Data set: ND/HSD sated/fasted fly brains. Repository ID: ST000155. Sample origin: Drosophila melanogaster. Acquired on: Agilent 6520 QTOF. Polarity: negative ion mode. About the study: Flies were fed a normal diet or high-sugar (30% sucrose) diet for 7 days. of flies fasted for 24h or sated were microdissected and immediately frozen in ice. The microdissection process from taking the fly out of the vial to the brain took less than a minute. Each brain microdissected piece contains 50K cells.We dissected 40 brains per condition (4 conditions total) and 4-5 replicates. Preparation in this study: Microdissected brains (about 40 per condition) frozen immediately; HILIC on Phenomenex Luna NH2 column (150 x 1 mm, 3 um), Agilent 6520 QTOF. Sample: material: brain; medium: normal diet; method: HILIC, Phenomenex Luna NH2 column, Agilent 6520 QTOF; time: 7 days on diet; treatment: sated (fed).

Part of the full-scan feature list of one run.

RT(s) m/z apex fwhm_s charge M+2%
99 697.296 1.3e4 10 - -
99 624.557 4.8e3 9 1 29
100 695.312 2.4e4 13 1 -
100 564.344 9.2e3 12 1 10
100 423.326 7.1e3 7 1 -
101 564.536 9.4e3 6 1 20
101 536.506 5.4e3 7 1 24
102 205.159 1.5e4 8 1 -
102 336.327 1.3e4 7 1 -
103 280.264 1.7e5 8 1 -
103 278.248 2.3e4 8 - -
103 282.277 1.1e4 6 - -
103 600.512 9.6e3 11 1 48
103 572.482 6.5e3 7 1 48
103 671.267 6.0e3 8 1 33
103 300.270 5.4e3 8 1 -
103 279.248 5.2e3 8 - -
105 59.015 1.5e4 9 1 -
105 847.603 4.0e3 8 - -
106 816.571 3.0e4 7 1 92
106 842.583 2.4e4 7 1 77
106 840.573 1.3e4 7 1 -
106 356.281 9.3e3 6 1 -
106 814.559 8.5e3 8 1 -
106 354.264 7.1e3 6 1 -
107 790.554 1.1e4 7 1 78
107 788.543 4.3e3 10 1 -
109 580.340 5.2e3 30 - -
110 232.923 3.9e3 11 1 -
113 698.296 5.1e3 13 1 -
113 671.268 4.9e3 8 1 41
114 695.311 2.7e4 14 1 -
114 740.522 1.7e4 9 1 -
114 714.506 1.2e4 9 1 -
114 738.507 9.7e3 9 1 -
114 716.522 9.1e3 10 1 13
115 742.538 1.7e4 11 1 21
115 726.543 1.5e4 10 1 -
115 728.557 1.2e4 15 1 20
115 712.491 4.9e3 10 1 -
116 687.543 4.5e3 15 - -
117 564.343 1.2e4 17 1 12
119 820.576 1.2e4 34 1 20
120 624.557 5.2e3 23 - -
121 564.536 9.7e3 21 1 -
121 193.037 5.2e3 33 - -
121 536.506 4.8e3 20 1 26
122 59.015 1.8e4 31 - -
122 846.598 8.5e3 34 - -
125 356.281 7.6e3 32 1 -
126 205.159 2.6e4 29 - -
127 600.512 2.2e4 26 - -
127 572.482 1.0e4 26 1 53
129 311.082 3.7e3 32 - -
130 267.108 6.7e3 33 - -
130 150.987 4.3e3 37 - -
131 282.277 3.1e4 27 1 3
131 336.327 1.6e4 28 1 7
131 602.515 1.1e4 27 1 -
131 254.248 8.8e3 28 - -
132 253.093 2.9e4 33 1 11
132 300.270 1.6e4 26 1 -
132 601.515 9.2e3 26 - -
132 354.264 6.0e3 32 - -
132 269.034 3.7e3 40 - -
132 255.242 3.7e3 14 - -
133 280.265 5.4e5 26 1 -
133 278.249 6.7e4 25 1 -
133 296.259 1.1e4 34 - -
133 294.243 8.8e3 34 - -
133 206.163 4.3e3 31 - -
134 281.123 4.0e3 32 - -
135 292.228 7.4e3 26 1 -
135 150.933 6.3e3 28 - -
135 152.930 4.0e3 33 - -
137 423.326 8.6e3 31 1 9
145 211.046 3.9e3 32 - -
147 119.036 1.1e4 30 - -
152 820.573 6.7e3 14 1 21
152 844.588 6.6e3 15 1 65
152 211.133 6.2e3 12 1 -
154 966.001 2.8e4 18 1 17
154 955.972 2.6e4 18 1 35
154 996.011 1.4e4 18 - -
154 999.921 1.1e4 26 - -
154 1001.920 1.1e4 19 1 -
154 982.992 9.5e3 18 - -
155 814.559 3.6e3 13 - -
156 233.154 3.0e4 5 1 -
156 842.580 7.3e3 14 1 -
156 790.552 5.5e3 10 1 89
157 151.039 8.0e4 11 1 1
157 816.570 1.2e4 12 1 94
157 840.572 4.2e3 13 1 -
158 264.160 3.0e4 6 1 -
158 1040.039 9.3e3 228 - -
158 136.016 3.7e3 10 - -
160 582.346 1.5e4 6 1 15
160 433.236 6.8e3 6 1 -
160 176.071 5.4e3 13 - -
160 435.252 4.8e3 6 1 16
161 578.345 3.7e4 6 1 100
161 554.332 3.0e4 6 1 46
161 552.330 2.7e4 5 1 -
161 576.330 4.5e3 6 1 -
161 407.219 4.4e3 7 1 -
164 564.342 1.1e4 6 1 -
170 756.589 2.2e4 7 1 19
170 754.574 1.9e4 7 1 -
171 728.559 5.8e5 7 1 17
171 726.544 4.6e5 7 1 -
171 770.568 6.3e3 7 1 -
171 768.554 3.6e3 7 1 -
172 742.539 6.8e5 6 1 26
172 740.523 5.2e5 6 1 -
172 738.508 2.4e5 7 1 -
172 702.542 3.7e4 7 1 15
172 700.525 1.3e4 7 1 -
172 698.512 8.3e3 7 1 -
172 720.504 8.0e3 7 1 56
172 279.233 6.4e3 7 - -
172 724.523 4.9e3 7 1 -
173 714.508 3.5e5 6 1 -
173 716.522 2.9e5 6 1 14
173 712.492 1.3e5 6 1 -
173 736.491 4.0e4 6 1 -
173 710.475 6.7e3 7 1 -
173 734.475 6.4e3 7 1 -
174 688.492 3.7e4 6 1 22
174 686.476 1.7e4 6 - -
175 660.463 4.3e3 6 1 -
185 687.544 7.2e4 12 1 21
187 555.335 3.7e3 9 1 16
188 659.513 5.6e4 11 1 22
188 685.529 7.4e3 12 1 -
191 657.498 1.3e4 11 1 -
192 631.482 2.2e4 11 1 25
201 786.564 2.6e4 11 1 21
202 800.544 2.9e4 11 1 29
202 784.549 1.9e4 11 1 -
204 798.528 2.1e4 12 1 -
205 480.307 3.8e4 13 1 6
205 466.329 2.1e4 14 1 6
205 774.528 1.4e4 11 1 19
205 796.513 1.1e4 11 1 -
206 772.513 1.8e4 11 1 -
207 770.500 6.9e3 11 1 -
208 500.275 4.3e3 13 - -
209 478.293 1.6e5 13 1 -
209 281.250 5.0e3 14 1 -
213 476.278 1.9e5 13 1 -
213 452.277 3.2e4 13 1 6
213 498.259 5.1e3 13 1 -
214 279.233 6.1e3 14 - -
216 474.262 5.1e4 13 1 -
216 653.300 4.7e3 10 1 11
217 421.226 3.6e4 10 1 10
217 351.220 3.8e3 11 1 -
218 450.262 9.9e4 13 1 -
218 465.302 7.4e3 12 - -
219 321.210 6.6e3 11 1 -
220 485.282 5.6e5 11 1 5
220 253.217 4.2e3 15 - -
222 451.451 5.2e3 11 - -
223 337.205 4.8e3 12 1 -
224 307.194 7.1e3 11 1 -
224 381.236 4.1e3 15 1 -
225 773.530 1.4e4 12 - -
226 771.517 3.6e4 11 1 -
227 769.502 2.1e4 11 1 -
227 423.419 9.7e3 12 1 7
228 747.517 1.5e4 11 1 12
228 717.516 5.9e3 16 1 -
229 293.179 4.3e4 10 1 7
229 745.507 3.3e4 11 1 -
229 250.144 1.5e4 10 1 -
229 767.486 4.8e3 11 1 -
230 743.497 1.3e4 6 1 -
230 409.404 3.9e3 12 1 -
231 353.207 5.3e3 11 1 -
232 719.488 7.6e3 8 1 -
232 309.173 5.4e3 7 - -
233 395.389 1.8e4 14 1 7
234 279.163 5.2e3 12 1 -
236 339.199 1.3e5 11 1 7
236 513.164 6.0e3 12 1 18
238 381.373 6.0e3 14 1 -
239 265.147 7.6e4 11 1 6
239 393.373 7.6e3 12 1 -
240 367.357 6.0e4 11 1 4
242 325.184 2.1e5 12 1 7
244 499.148 9.8e3 13 1 21
246 183.011 6.6e3 26 1 10
246 353.341 5.7e3 11 1 -
246 303.199 3.7e3 14 1 -
248 311.168 2.1e5 13 1 7
249 485.132 1.1e4 15 1 19
250 339.326 5.3e4 12 1 4
256 297.153 8.5e4 12 1 6
256 471.118 5.4e3 13 1 17
257 275.168 6.9e3 15 1 -
261 311.295 2.9e4 13 1 3
266 215.032 9.2e3 46 - -
268 297.279 7.2e3 12 1 -
268 309.279 3.9e3 14 1 -
273 463.326 4.1e3 12 - -
274 283.264 1.3e6 14 1 2
275 379.251 2.9e4 15 1 15
279 365.266 4.6e3 12 - -
279 130.087 4.2e3 50 1 -
281 281.249 3.7e5 13 1 -
281 377.236 7.4e3 14 - -
284 248.972 5.8e3 21 - -
285 269.248 4.5e4 15 1 -
285 864.564 4.2e3 14 1 -
289 279.233 2.4e5 13 1 -
291 859.534 1.9e5 17 1 -
292 255.233 9.0e5 13 1 2
292 351.220 1.7e4 15 1 13
292 267.233 6.2e3 17 1 -
294 277.217 8.1e4 13 1 -
295 857.519 1.6e5 18 1 -
297 833.518 5.0e4 16 1 -
297 835.531 2.1e4 19 1 19
298 855.503 5.0e4 16 1 -
299 253.217 1.9e5 14 1 -
299 853.486 9.2e3 14 - -
300 349.205 4.1e3 12 1 -
301 831.502 2.7e4 15 1 -
301 241.217 2.6e4 15 1 3
302 854.491 4.7e3 15 - -
302 297.244 3.8e3 17 1 -
302 293.181 3.6e3 16 - -
303 807.502 1.9e4 14 1 21
303 829.486 7.5e3 14 1 -
304 805.486 1.1e4 15 1 -
310 309.204 6.4e3 15 - -
311 227.202 1.9e6 14 1 1
311 728.558 3.9e3 141 - -
312 323.189 3.9e4 14 1 16
316 447.133 6.0e3 15 1 -
319 225.186 1.4e4 15 1 -
322 507.272 4.1e3 14 1 -
324 213.186 6.2e3 17 1 -
335 199.170 3.7e4 15 1 1
335 232.923 4.3e3 83 - -
350 185.154 4.2e3 19 1 -
361 339.228 1.1e4 17 1 -
362 341.108 1.6e4 149 - -
362 172.957 1.5e4 166 - -
362 175.042 1.2e4 439 - -
366 171.139 1.2e4 18 1 -
370 164.071 6.5e3 26 1 -
375 203.082 3.8e3 30 - -
387 157.123 3.8e4 19 1 -
387 114.056 1.5e4 53 - -
387 207.069 8.1e3 439 1 -
396 207.012 4.2e3 21 1 -
403 143.107 5.0e3 25 1 -
413 379.081 5.0e3 134 - -
416 377.085 1.2e4 130 - -
424 401.129 7.5e3 140 - -
435 404.104 4.7e3 35 1 -
470 808.509 4.4e3 69 1 -
474 182.012 1.4e4 87 - -
505 788.541 2.6e4 67 1 -
505 595.287 6.4e3 87 1 -
509 786.528 9.2e4 64 1 -
513 784.512 1.0e5 58 1 -
516 806.494 5.0e3 67 - -
517 782.497 1.2e5 52 1 -
517 804.478 5.5e3 59 1 -
518 760.511 1.8e4 50 1 23
524 780.482 1.3e5 47 1 -
524 758.496 2.7e4 45 1 -
525 802.463 6.0e3 58 1 -
526 569.272 5.4e3 68 - -
527 778.466 6.6e4 41 1 -
528 756.481 2.2e4 39 1 -
531 800.450 3.6e3 38 1 -
535 754.466 8.6e3 31 1 -
542 180.066 2.6e4 42 1 -
545 232.923 4.9e3 83 - -
576 124.007 8.7e4 36 1 6
576 271.003 6.4e3 29 - -
579 248.972 4.3e3 180 - -
605 167.043 3.7e3 18 - -
606 145.061 1.6e4 17 1 -
620 124.047 4.7e3 7 - -
622 304.983 7.2e3 64 - -
622 222.980 4.5e3 16 - -
622 369.018 4.2e3 13 - -
623 329.027 1.5e4 32 - -
623 145.103 7.8e3 13 - -
623 444.941 3.8e3 27 - -
624 175.085 2.1e4 9 1 -
624 247.025 1.2e4 23 - -
624 207.112 8.4e3 13 - -
624 184.101 7.7e3 12 - -
624 181.052 6.2e3 49 - -
624 227.108 3.9e3 15 - -
625 386.984 1.1e4 64 1 44
625 468.984 9.5e3 21 - -
625 430.107 5.8e3 9 - -
625 590.973 5.4e3 48 - -
625 508.976 4.7e3 17 - -
625 451.018 4.3e3 20 - -
625 348.107 3.8e3 11 - -
625 470.981 3.8e3 64 - -
625 528.935 3.7e3 14 - -
626 526.939 5.6e3 17 - -
626 127.041 4.1e3 37 - -
628 427.058 2.0e4 47 - -
628 321.014 9.3e3 74 - -
628 485.015 8.3e3 65 - -
628 615.015 6.2e3 36 - -
628 533.017 5.6e3 33 - -
628 388.982 4.0e3 64 - -
628 455.051 3.6e3 49 - -
629 403.016 8.9e3 70 1 38
629 263.056 8.2e3 47 - -
630 411.027 2.1e4 44 1 -
630 373.052 4.5e3 47 - -
631 59.047 8.5e4 60 - -
631 509.056 1.5e4 46 1 -
631 697.007 5.1e3 28 - -
631 552.978 4.5e3 15 - -
632 141.058 4.8e5 57 1 -
632 223.063 6.1e4 54 - -
632 345.058 2.7e4 49 1 -
633 305.066 1.4e5 53 1 -
633 575.025 2.1e4 41 - -
633 493.027 1.9e4 38 - -
633 778.996 3.7e3 7 - -
633 567.018 3.7e3 6 - -
634 657.022 1.7e4 40 1 -
634 821.002 8.9e3 9 - -
634 960.993 5.6e3 6 - -
634 591.051 5.0e3 37 - -
634 672.971 4.7e3 45 - -
634 984.981 4.3e3 7 - -
634 798.959 3.9e3 6 - -
635 716.971 4.9e3 38 - -
635 754.962 3.9e3 24 - -
636 739.016 1.4e4 39 - -
637 143.062 4.8e3 57 - -
640 879.022 1.0e4 35 - -
640 984.988 4.5e3 6 - -
640 996.907 3.8e3 18 - -
641 902.995 6.4e3 25 - -
641 936.953 5.5e3 30 - -
643 774.969 6.4e3 39 - -
643 938.940 4.6e3 13 - -
643 912.927 4.5e3 24 - -
643 552.980 4.5e3 53 - -
644 797.045 1.9e4 40 - -
644 772.996 1.4e4 41 - -
644 854.978 8.2e3 30 - -
644 961.009 6.5e3 26 - -
645 633.063 7.5e4 43 1 6
645 692.010 5.5e3 43 - -
646 528.025 6.3e3 51 - -
646 1018.936 4.4e3 19 - -
646 1042.995 4.4e3 29 - -
646 984.975 3.9e3 11 - -
647 469.067 1.6e5 48 - -
647 715.059 4.9e4 39 - -
647 388.070 2.3e4 51 - -
647 644.934 5.3e3 19 1 -
647 798.045 4.7e3 26 - -
648 551.065 1.1e5 46 1 5
648 609.019 3.6e4 48 1 -
648 693.001 1.1e4 32 - -
648 830.945 6.2e3 33 - -
648 914.916 5.0e3 26 - -
648 880.020 3.7e3 33 - -
649 691.013 2.9e4 41 - -
649 634.976 4.9e3 47 - -
649 856.952 4.6e3 27 - -
651 445.023 5.6e4 55 - -
651 527.022 4.6e4 52 - -
651 716.061 1.1e4 41 1 -
651 972.880 3.7e3 22 - -
652 529.019 1.6e4 53 - -
653 447.020 2.0e4 55 - -
653 611.014 1.3e4 50 - -
653 364.027 6.3e3 61 - -
653 808.902 5.3e3 24 1 -
653 996.891 4.1e3 19 - -
654 281.022 3.1e4 64 1 -
654 365.021 2.3e4 59 - -
654 750.948 7.6e3 33 - -
655 748.958 9.4e3 45 - -
655 446.027 7.2e3 55 - -
655 832.923 5.5e3 44 - -
656 866.843 4.0e3 24 - -
657 914.900 4.3e3 9 - -
658 224.067 4.9e3 53 - -
658 806.916 4.6e3 12 - -
658 784.868 4.4e3 11 - -
